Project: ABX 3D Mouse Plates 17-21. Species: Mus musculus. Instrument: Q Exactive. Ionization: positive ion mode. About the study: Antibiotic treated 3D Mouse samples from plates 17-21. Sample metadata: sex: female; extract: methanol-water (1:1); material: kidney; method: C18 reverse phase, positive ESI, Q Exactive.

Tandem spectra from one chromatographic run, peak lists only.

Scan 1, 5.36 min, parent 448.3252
<pre>
• 54.615 → 862
• 61.749 → 729
• 68.465 → 1000
• 69.611 → 789
• 78.340 → 847
• 194.571 → 973
• 403.460 → 937
</pre>

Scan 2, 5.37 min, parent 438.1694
<pre>
• 55.935 → 47
• 72.937 → 55
• 116.100 → 37
• 167.022 → 36
• 184.074 → 82
• 245.051 → 59
• 250.179 → 38
• 253.049 → 38
• 267.067 → 56
• 347.131 → 311
• 365.141 → 1000
• 366.143 → 53
• 383.153 → 196
• 402.141 → 41
</pre>

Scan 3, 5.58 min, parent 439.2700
<pre>
• 67.054 → 18
• 184.074 → 26
• 230.957 → 16
• 245.047 → 25
• 248.909 → 17
• 267.067 → 96
• 271.184 → 17
• 347.132 → 29
• 365.139 → 170
• 366.143 → 67
• 383.150 → 22
• 407.238 → 19
• 439.266 → 1000
</pre>

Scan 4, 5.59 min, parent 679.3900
<pre>
• 99.080 → 44
• 184.073 → 71
• 215.036 → 42
• 245.047 → 263
• 253.051 → 50
• 259.062 → 225
• 261.042 → 52
• 267.067 → 176
• 271.062 → 347
• 283.061 → 144
• 349.146 → 1000
• 350.150 → 158
• 367.156 → 636
• 368.159 → 114
</pre>

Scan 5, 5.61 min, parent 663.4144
<pre>
• 184.073 → 37
• 229.074 → 56
• 237.079 → 43
• 251.095 → 92
• 255.090 → 258
• 267.089 → 215
• 269.105 → 386
• 285.099 → 228
• 287.115 → 36
• 333.173 → 269
• 351.184 → 1000
• 352.187 → 48
• 369.194 → 805
• 370.199 → 43
</pre>

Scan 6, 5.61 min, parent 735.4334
<pre>
• 184.073 → 144
• 229.076 → 122
• 251.095 → 67
• 255.089 → 346
• 267.090 → 192
• 269.105 → 504
• 273.101 → 138
• 285.101 → 263
• 333.173 → 337
• 349.171 → 174
• 351.185 → 1000
• 352.191 → 73
• 369.195 → 749
• 370.199 → 79
</pre>

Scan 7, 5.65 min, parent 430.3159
<pre>
• 103.042 → 179
• 133.101 → 184
• 184.074 → 208
• 275.201 → 198
• 293.211 → 1000
• 294.215 → 147
• 349.158 → 133
• 367.248 → 302
• 396.225 → 134
</pre>

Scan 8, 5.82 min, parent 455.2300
<pre>
• 86.096 → 36
• 104.107 → 276
• 155.010 → 36
• 184.073 → 56
• 317.178 → 440
• 335.189 → 1000
• 336.191 → 100
• 353.198 → 189
• 393.240 → 38
</pre>

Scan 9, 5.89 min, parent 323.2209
<pre>
• 67.055 → 428
• 71.086 → 367
• 79.054 → 387
• 81.070 → 706
• 93.070 → 407
• 95.086 → 554
• 107.085 → 379
• 109.065 → 453
• 113.060 → 697
• 123.080 → 425
• 193.122 → 381
• 273.185 → 379
• 291.195 → 1000
• 323.219 → 655
</pre>

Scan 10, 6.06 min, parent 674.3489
<pre>
• 55.935 → 88
• 71.929 → 57
• 72.937 → 107
• 90.948 → 73
• 103.138 → 54
• 184.074 → 103
• 265.052 → 94
• 283.064 → 106
• 291.195 → 1000
• 311.057 → 72
• 347.132 → 240
• 364.141 → 77
• 365.140 → 662
• 382.147 → 63
</pre>

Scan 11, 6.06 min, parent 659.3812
<pre>
• 68.975 → 33
• 81.028 → 39
• 85.991 → 37
• 86.097 → 41
• 184.073 → 241
• 211.125 → 40
• 231.130 → 40
• 252.020 → 42
• 331.158 → 276
• 338.680 → 47
• 349.168 → 1000
• 350.172 → 181
• 367.180 → 527
• 645.672 → 50
</pre>

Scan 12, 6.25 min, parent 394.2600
<pre>
• 86.096 → 9
• 394.264 → 1000
</pre>
